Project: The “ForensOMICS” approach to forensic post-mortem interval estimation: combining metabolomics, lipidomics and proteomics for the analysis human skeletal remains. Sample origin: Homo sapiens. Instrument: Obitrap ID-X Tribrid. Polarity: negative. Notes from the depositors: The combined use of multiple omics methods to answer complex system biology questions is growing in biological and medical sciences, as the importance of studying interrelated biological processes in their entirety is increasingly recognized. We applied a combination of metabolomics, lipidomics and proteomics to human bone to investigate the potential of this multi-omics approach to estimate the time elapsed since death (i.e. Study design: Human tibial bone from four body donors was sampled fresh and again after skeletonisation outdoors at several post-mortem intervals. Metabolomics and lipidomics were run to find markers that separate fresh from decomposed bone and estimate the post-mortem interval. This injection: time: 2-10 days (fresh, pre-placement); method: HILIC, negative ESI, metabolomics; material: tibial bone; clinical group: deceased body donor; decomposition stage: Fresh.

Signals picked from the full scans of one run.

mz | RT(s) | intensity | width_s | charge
995.786 | 662 | 3.2e4 | 16 | 1
969.770 | 663 | 6.3e4 | 11 | 1
531.371 | 663 | 2.9e4 | 32 | -
774.804 | 664 | 3.4e4 | 31 | -
458.861 | 664 | 3.5e4 | 154 | -
1046.700 | 664 | 2.9e4 | 28 | -
694.669 | 665 | 5.7e4 | 5 | -
1013.816 | 665 | 3.1e4 | 3 | -
794.722 | 666 | 6.6e4 | 5 | 1
833.563 | 666 | 5.4e4 | 74 | -
720.408 | 666 | 4.0e4 | 29 | -
865.586 | 667 | 1.3e5 | 81 | 1
508.347 | 667 | 1.2e5 | 57 | -
820.736 | 667 | 9.1e4 | 6 | 1
634.820 | 667 | 6.4e4 | 81 | -
784.692 | 667 | 3.8e4 | 5 | -
594.836 | 667 | 3.4e4 | 16 | -
421.278 | 667 | 3.0e4 | 58 | -
875.610 | 667 | 7.5e4 | 27 | -
568.835 | 667 | 5.1e4 | 79 | -
786.840 | 667 | 4.7e4 | 80 | -
810.708 | 667 | 3.9e4 | 5 | 1
957.647 | 667 | 3.8e4 | 8 | 1
837.726 | 667 | 3.2e4 | 9 | -
785.696 | 668 | 3.4e4 | 7 | -
718.853 | 668 | 7.7e4 | 82 | -
1034.674 | 668 | 3.1e4 | 31 | -
702.807 | 669 | 5.0e4 | 79 | -
484.328 | 669 | 3.7e4 | 51 | -
768.705 | 670 | 1.5e5 | 5 | 1
846.752 | 670 | 1.2e5 | 8 | 1
724.680 | 670 | 8.1e4 | 6 | 1
758.677 | 670 | 5.4e4 | 6 | 1
798.716 | 670 | 4.6e4 | 4 | 1
714.651 | 671 | 5.1e4 | 5 | 1
963.781 | 671 | 3.1e4 | 13 | -
756.661 | 671 | 3.0e4 | 4 | -
1015.813 | 672 | 3.3e4 | 7 | -
662.824 | 672 | 3.0e4 | 78 | -
473.253 | 672 | 3.3e4 | 41 | -
736.680 | 672 | 3.0e4 | 5 | 1
439.282 | 673 | 9.1e4 | 51 | -
642.835 | 673 | 3.9e4 | 49 | -
395.907 | 673 | 3.2e4 | 82 | -
726.652 | 673 | 3.0e4 | 5 | -
564.818 | 674 | 3.8e4 | 67 | -
853.605 | 674 | 3.2e4 | 19 | -
482.331 | 674 | 7.9e4 | 50 | -
944.621 | 674 | 5.0e4 | 38 | -
987.693 | 674 | 4.0e4 | 23 | -
640.837 | 675 | 1.0e5 | 78 | -
855.558 | 675 | 4.7e4 | 37 | 1
409.289 | 675 | 4.1e4 | 45 | -
896.653 | 675 | 3.9e4 | 24 | -
430.858 | 675 | 5.0e4 | 88 | -
580.863 | 676 | 2.9e4 | 73 | -
990.793 | 677 | 3.2e4 | 40 | -
980.763 | 678 | 3.8e4 | 25 | -
857.557 | 678 | 3.6e4 | 9 | -
428.843 | 678 | 3.2e4 | 49 | -
760.615 | 678 | 3.1e4 | 33 | -
826.586 | 678 | 7.7e4 | 41 | -
945.644 | 678 | 7.6e4 | 26 | 1
823.616 | 679 | 1.1e5 | 51 | 1
820.736 | 679 | 8.7e4 | 6 | 1
911.677 | 679 | 8.7e4 | 38 | -
648.368 | 679 | 7.0e4 | 57 | -
903.598 | 679 | 5.6e4 | 4 | -
370.242 | 679 | 5.0e4 | 77 | -
936.696 | 679 | 4.8e4 | 23 | -
440.284 | 679 | 3.8e4 | 19 | -
933.573 | 679 | 3.6e4 | 10 | -
836.723 | 679 | 1.2e5 | 5 | 1
810.707 | 679 | 4.7e4 | 5 | 1
913.679 | 679 | 3.1e4 | 13 | -
864.744 | 679 | 3.1e4 | 5 | -
808.737 | 679 | 3.0e4 | 6 | -
863.742 | 681 | 4.5e4 | 7 | -
483.326 | 682 | 8.7e4 | 52 | -
894.649 | 682 | 8.3e4 | 27 | -
904.602 | 682 | 3.7e4 | 6 | -
834.756 | 682 | 3.5e4 | 6 | 1
937.699 | 682 | 3.2e4 | 27 | -
909.677 | 682 | 1.4e5 | 26 | 1
822.611 | 682 | 1.4e5 | 52 | -
955.648 | 682 | 1.3e5 | 77 | -
827.583 | 682 | 8.4e4 | 29 | -
370.885 | 682 | 5.9e4 | 113 | -
912.679 | 682 | 5.5e4 | 22 | -
876.611 | 682 | 3.2e4 | 52 | -
991.637 | 682 | 2.9e4 | 19 | -
510.879 | 683 | 1.1e5 | 84 | 1
782.721 | 683 | 4.8e4 | 5 | 1
738.696 | 684 | 3.2e4 | 5 | 1
812.731 | 684 | 4.4e4 | 5 | 1
770.794 | 684 | 4.2e4 | 59 | -
772.693 | 684 | 3.4e4 | 5 | 1
498.914 | 684 | 3.0e4 | 26 | -
517.298 | 685 | 7.4e4 | 42 | -
574.847 | 685 | 5.2e4 | 80 | -
998.687 | 685 | 4.9e4 | 9 | -
432.863 | 685 | 4.6e4 | 40 | -
496.831 | 685 | 3.6e4 | 49 | -
844.798 | 685 | 3.2e4 | 53 | -
400.907 | 685 | 3.0e4 | 36 | -
637.322 | 685 | 2.9e4 | 7 | -
360.856 | 685 | 2.9e4 | 37 | -
772.796 | 685 | 2.9e4 | 34 | -
464.877 | 686 | 3.3e4 | 119 | -
751.698 | 687 | 2.9e4 | 4 | -
750.695 | 688 | 3.4e4 | 5 | -
512.876 | 689 | 4.3e4 | 42 | -
636.822 | 689 | 4.4e4 | 76 | -
712.836 | 691 | 8.9e4 | 82 | -
941.593 | 691 | 2.9e4 | 40 | -
706.816 | 692 | 4.2e4 | 62 | -
846.752 | 693 | 3.9e4 | 5 | -
812.723 | 693 | 3.4e4 | 5 | 1
838.738 | 695 | 8.3e4 | 5 | 1
874.784 | 696 | 3.4e4 | 7 | -
786.708 | 698 | 4.8e4 | 3 | 1
838.615 | 698 | 9.3e4 | 137 | -
796.737 | 698 | 9.1e4 | 5 | 1
752.711 | 698 | 6.0e4 | 4 | 1
644.849 | 701 | 1.2e5 | 85 | -
509.350 | 701 | 4.5e4 | 20 | -
630.807 | 701 | 4.5e4 | 74 | -
532.864 | 701 | 3.3e4 | 82 | -
692.778 | 701 | 3.1e4 | 23 | -
394.261 | 701 | 1.2e5 | 82 | -
656.883 | 701 | 5.5e4 | 80 | -
714.841 | 701 | 4.1e4 | 47 | -
466.301 | 701 | 3.5e4 | 22 | -
562.820 | 702 | 5.9e4 | 64 | -
766.781 | 702 | 3.6e4 | 64 | -
1086.746 | 702 | 3.2e4 | 24 | 1
1091.845 | 702 | 2.9e4 | 13 | 1
708.824 | 703 | 7.4e4 | 78 | -
834.654 | 703 | 8.9e4 | 80 | -
444.889 | 703 | 5.0e4 | 84 | -
560.884 | 703 | 3.5e4 | 28 | -
988.697 | 703 | 3.3e4 | 13 | -
598.852 | 703 | 3.1e4 | 28 | -
660.398 | 704 | 3.9e4 | 13 | -
374.905 | 704 | 1.3e5 | 114 | -
977.757 | 704 | 8.1e4 | 17 | -
847.667 | 704 | 5.6e4 | 57 | -
870.631 | 705 | 9.6e4 | 19 | -
911.677 | 705 | 9.6e4 | 18 | -
827.583 | 705 | 8.3e4 | 21 | 1
494.834 | 705 | 5.8e4 | 72 | -
895.579 | 705 | 4.2e4 | 24 | -
916.670 | 705 | 3.4e4 | 17 | -
632.806 | 705 | 3.3e4 | 52 | -
1027.686 | 705 | 3.1e4 | 15 | -
852.603 | 706 | 4.8e4 | 15 | -
698.794 | 706 | 4.5e4 | 60 | -
700.794 | 706 | 3.1e4 | 50 | -
833.652 | 706 | 1.4e5 | 119 | -
825.584 | 706 | 1.3e5 | 17 | -
987.693 | 706 | 4.8e4 | 12 | -
944.621 | 706 | 4.4e4 | 14 | -
831.652 | 706 | 4.2e4 | 14 | -
937.699 | 706 | 4.0e4 | 17 | -
441.279 | 706 | 3.7e4 | 15 | -
520.908 | 707 | 1.4e5 | 133 | 1
588.895 | 707 | 9.6e4 | 90 | -
578.866 | 707 | 8.4e4 | 81 | -
894.649 | 707 | 8.1e4 | 17 | -
881.662 | 707 | 7.3e4 | 36 | -
978.760 | 707 | 7.0e4 | 16 | 1
411.268 | 707 | 4.4e4 | 24 | -
724.870 | 707 | 3.9e4 | 24 | -
838.780 | 707 | 3.1e4 | 20 | -
572.849 | 707 | 1.2e5 | 83 | -
848.767 | 707 | 1.2e5 | 5 | 1
945.644 | 707 | 8.2e4 | 16 | 1
838.738 | 707 | 4.9e4 | 5 | 1
638.829 | 708 | 5.5e4 | 75 | -
822.752 | 708 | 4.3e4 | 5 | 1
650.866 | 709 | 1.2e5 | 84 | -
895.653 | 709 | 6.6e4 | 18 | -
903.599 | 709 | 5.7e4 | 17 | -
871.631 | 709 | 4.4e4 | 20 | -
704.809 | 709 | 4.3e4 | 71 | -
649.371 | 709 | 3.9e4 | 22 | -
853.605 | 709 | 3.3e4 | 16 | 1
905.603 | 709 | 2.9e4 | 10 | -
646.853 | 709 | 6.3e4 | 73 | -
912.678 | 709 | 5.5e4 | 15 | -
936.696 | 709 | 4.8e4 | 17 | -
776.811 | 709 | 4.8e4 | 42 | -
710.822 | 709 | 3.4e4 | 16 | -
498.845 | 710 | 6.2e4 | 87 | -
939.627 | 710 | 5.0e4 | 22 | 1
500.849 | 710 | 5.0e4 | 36 | -
376.902 | 710 | 4.4e4 | 19 | -
835.652 | 710 | 3.8e4 | 37 | -
506.860 | 711 | 5.6e4 | 84 | -
438.872 | 711 | 5.3e4 | 85 | -
566.832 | 712 | 6.5e4 | 81 | -
364.876 | 712 | 4.5e4 | 71 | -
766.726 | 712 | 3.2e4 | 4 | -
426.846 | 713 | 4.7e4 | 62 | -
526.849 | 713 | 3.4e4 | 76 | -
876.799 | 722 | 3.6e4 | 6 | 1
512.876 | 726 | 3.6e4 | 19 | -
709.361 | 726 | 2.9e4 | 16 | -
718.853 | 727 | 7.3e4 | 17 | -
568.835 | 727 | 5.1e4 | 19 | -
780.742 | 727 | 5.0e4 | 6 | 1
824.769 | 727 | 3.6e4 | 5 | 1
755.544 | 727 | 3.6e4 | 16 | -
632.806 | 727 | 3.5e4 | 16 | -
795.592 | 728 | 1.0e5 | 17 | -
432.863 | 728 | 4.1e4 | 18 | -
466.301 | 728 | 3.4e4 | 16 | -
662.824 | 728 | 2.9e4 | 15 | -
494.834 | 728 | 4.5e4 | 19 | -
827.583 | 729 | 6.2e4 | 16 | -
648.368 | 729 | 5.0e4 | 17 | -
848.809 | 729 | 3.4e4 | 17 | -
692.778 | 729 | 2.9e4 | 7 | -
504.863 | 729 | 1.4e5 | 19 | -
650.866 | 729 | 1.3e5 | 19 | 1
656.883 | 729 | 5.0e4 | 18 | -
754.547 | 729 | 3.4e4 | 16 | -
428.843 | 729 | 3.4e4 | 21 | -
442.892 | 730 | 1.4e5 | 21 | 1
574.847 | 730 | 4.4e4 | 18 | -
509.350 | 730 | 3.1e4 | 16 | -
724.870 | 730 | 3.0e4 | 16 | -
853.606 | 730 | 3.0e4 | 15 | -
626.792 | 730 | 3.0e4 | 17 | -
714.840 | 730 | 3.7e4 | 16 | -
796.594 | 731 | 6.3e4 | 15 | -
780.823 | 731 | 5.7e4 | 16 | -
774.803 | 731 | 3.0e4 | 16 | -
848.669 | 732 | 4.4e4 | 23 | -
564.818 | 732 | 3.9e4 | 17 | -
852.603 | 732 | 3.6e4 | 15 | -
998.686 | 732 | 3.5e4 | 15 | 1
937.699 | 732 | 3.3e4 | 15 | 1
702.807 | 732 | 5.4e4 | 17 | -
638.829 | 732 | 4.9e4 | 17 | -
444.889 | 732 | 4.5e4 | 20 | -
928.830 | 732 | 2.9e4 | 9 | 1
566.832 | 733 | 6.2e4 | 19 | -
776.811 | 733 | 5.1e4 | 16 | -
681.505 | 733 | 3.5e4 | 10 | -
640.837 | 733 | 9.7e4 | 17 | -
844.798 | 733 | 3.2e4 | 15 | -
712.836 | 734 | 8.4e4 | 17 | -
462.877 | 734 | 3.3e4 | 21 | -
439.282 | 734 | 6.5e4 | 16 | 1
978.760 | 734 | 5.2e4 | 15 | -
726.384 | 734 | 4.3e4 | 19 | 1
496.831 | 734 | 3.2e4 | 20 | -
832.564 | 734 | 2.9e4 | 9 | 1
508.347 | 735 | 8.7e4 | 16 | -
910.680 | 735 | 8.6e4 | 16 | -
895.652 | 735 | 4.6e4 | 15 | -
642.834 | 735 | 3.4e4 | 17 | -
606.322 | 735 | 3.4e4 | 12 | -
997.683 | 735 | 3.3e4 | 15 | -
412.121 | 736 | 6.8e4 | 112 | -
560.347 | 736 | 6.5e4 | 19 | 1
786.840 | 736 | 4.6e4 | 16 | -
903.599 | 736 | 4.3e4 | 15 | 1
936.696 | 736 | 4.0e4 | 15 | -
684.337 | 736 | 3.6e4 | 21 | -
704.809 | 736 | 3.4e4 | 16 | -
828.584 | 736 | 3.4e4 | 16 | -
436.875 | 736 | 1.4e5 | 22 | -
588.895 | 736 | 9.6e4 | 19 | -
977.758 | 736 | 7.0e4 | 15 | -
826.586 | 736 | 6.9e4 | 15 | -
753.545 | 736 | 6.6e4 | 16 | -
630.807 | 736 | 4.5e4 | 16 | -
954.845 | 736 | 4.3e4 | 6 | 1
411.268 | 736 | 3.9e4 | 16 | -
644.848 | 737 | 1.1e5 | 19 | -
945.645 | 737 | 7.3e4 | 16 | -
698.794 | 737 | 4.1e4 | 16 | -
766.781 | 737 | 3.5e4 | 14 | -
798.592 | 737 | 3.2e4 | 16 | -
838.780 | 737 | 3.2e4 | 15 | -
1087.748 | 737 | 2.9e4 | 16 | -
636.822 | 737 | 5.2e4 | 16 | -
770.794 | 737 | 3.9e4 | 17 | -
572.849 | 738 | 1.2e5 | 19 | -
911.677 | 738 | 8.1e4 | 16 | 1
894.649 | 738 | 7.2e4 | 16 | -
634.820 | 738 | 5.9e4 | 18 | -
500.849 | 738 | 4.9e4 | 18 | -
562.821 | 738 | 4.9e4 | 19 | -
823.619 | 738 | 3.9e4 | 15 | -
594.836 | 738 | 3.5e4 | 18 | -
409.289 | 738 | 3.4e4 | 15 | -
700.794 | 738 | 3.2e4 | 16 | -
909.677 | 739 | 1.2e5 | 16 | -
510.879 | 739 | 1.1e5 | 19 | -
825.584 | 739 | 1.1e5 | 15 | -
708.824 | 739 | 8.1e4 | 16 | -
797.591 | 739 | 6.2e4 | 16 | -
946.648 | 739 | 5.7e4 | 8 | -
979.758 | 739 | 4.2e4 | 15 | 1
706.816 | 739 | 3.7e4 | 17 | -
831.653 | 739 | 3.5e4 | 16 | -
578.866 | 739 | 9.1e4 | 18 | 1
646.853 | 739 | 5.6e4 | 17 | -
987.693 | 739 | 3.6e4 | 15 | -
530.865 | 739 | 3.1e4 | 21 | -
359.261 | 746 | 4.7e4 | 8 | 1
927.762 | 747 | 4.0e4 | 5 | 1
901.746 | 747 | 3.1e4 | 5 | 1
1053.881 | 750 | 1.4e5 | 6 | 1
464.877 | 752 | 2.9e4 | 21 | -
848.810 | 754 | 3.2e4 | 17 | -
515.895 | 754 | 3.0e4 | 20 | -
808.773 | 755 | 4.5e4 | 6 | 1
774.803 | 755 | 2.9e4 | 18 | -
412.121 | 755 | 7.1e4 | 22 | -
562.821 | 755 | 5.5e4 | 18 | -
997.683 | 755 | 3.2e4 | 17 | -
520.908 | 756 | 1.5e5 | 20 | -
374.905 | 756 | 1.2e5 | 21 | -
634.820 | 756 | 6.1e4 | 19 | -
444.889 | 756 | 4.8e4 | 19 | -
638.829 | 756 | 4.2e4 | 19 | -
706.816 | 756 | 4.1e4 | 19 | -
600.373 | 756 | 4.0e4 | 19 | -
496.831 | 756 | 3.9e4 | 19 | -
438.872 | 757 | 5.9e4 | 20 | -
370.885 | 757 | 5.5e4 | 22 | -
568.835 | 757 | 5.3e4 | 19 | -
430.858 | 757 | 5.1e4 | 20 | -
684.337 | 757 | 4.9e4 | 17 | 1
606.322 | 757 | 4.4e4 | 16 | -
686.428 | 757 | 3.8e4 | 15 | -
632.806 | 757 | 3.7e4 | 18 | -
644.848 | 758 | 1.1e5 | 19 | -
956.861 | 758 | 6.3e4 | 6 | -
506.860 | 759 | 5.2e4 | 20 | -
714.841 | 759 | 3.8e4 | 17 | -
642.834 | 759 | 3.6e4 | 18 | -
360.856 | 759 | 2.9e4 | 21 | -
426.846 | 759 | 3.9e4 | 20 | -
786.840 | 759 | 3.7e4 | 18 | -
708.824 | 760 | 7.1e4 | 18 | -
498.845 | 760 | 5.2e4 | 21 | -
957.864 | 760 | 4.0e4 | 8 | -
588.895 | 761 | 1.0e5 | 19 | -
636.822 | 761 | 4.7e4 | 18 | -
702.807 | 761 | 4.7e4 | 18 | -
780.823 | 761 | 4.3e4 | 18 | -
564.818 | 761 | 3.9e4 | 18 | -
930.845 | 761 | 3.7e4 | 9 | -
710.822 | 761 | 3.0e4 | 17 | -
484.328 | 761 | 2.9e4 | 11 | -
436.875 | 761 | 1.5e5 | 20 | -
442.892 | 761 | 1.3e5 | 20 | -
640.837 | 761 | 9.5e4 | 18 | -
578.866 | 761 | 9.5e4 | 18 | -
566.832 | 761 | 6.5e4 | 19 | -
656.883 | 761 | 5.4e4 | 18 | -
432.863 | 761 | 5.1e4 | 19 | -
1026.689 | 761 | 3.7e4 | 13 | -
766.781 | 761 | 3.6e4 | 16 | -
844.798 | 761 | 3.2e4 | 16 | -
768.781 | 761 | 3.0e4 | 16 | -
508.874 | 762 | 1.5e5 | 22 | 1
482.331 | 762 | 7.7e4 | 16 | -
825.584 | 762 | 4.1e4 | 16 | -
770.794 | 762 | 4.1e4 | 18 | -
827.583 | 762 | 3.5e4 | 8 | -
649.371 | 762 | 3.2e4 | 16 | -
774.485 | 762 | 3.2e4 | 11 | -
504.862 | 762 | 1.5e5 | 20 | 1
870.631 | 762 | 1.1e5 | 15 | -
394.261 | 762 | 1.0e5 | 18 | -
646.853 | 762 | 6.3e4 | 18 | -
630.807 | 762 | 5.0e4 | 17 | -
1077.834 | 762 | 4.8e4 | 12 | -
754.547 | 762 | 3.9e4 | 16 | -
462.878 | 762 | 3.8e4 | 21 | -
458.861 | 762 | 3.3e4 | 16 | -
532.864 | 762 | 3.1e4 | 15 | -
441.279 | 762 | 3.0e4 | 16 | -
430.926 | 762 | 2.9e4 | 21 | -
772.796 | 762 | 2.9e4 | 16 | -
650.866 | 763 | 1.1e5 | 19 | -
508.347 | 763 | 1.1e5 | 17 | -
712.836 | 763 | 7.2e4 | 18 | -
494.834 | 763 | 5.9e4 | 19 | -
776.811 | 763 | 5.3e4 | 17 | -
570.840 | 763 | 4.1e4 | 20 | -
358.859 | 763 | 4.1e4 | 20 | -
937.699 | 763 | 3.8e4 | 8 | -
502.849 | 763 | 3.3e4 | 9 | -
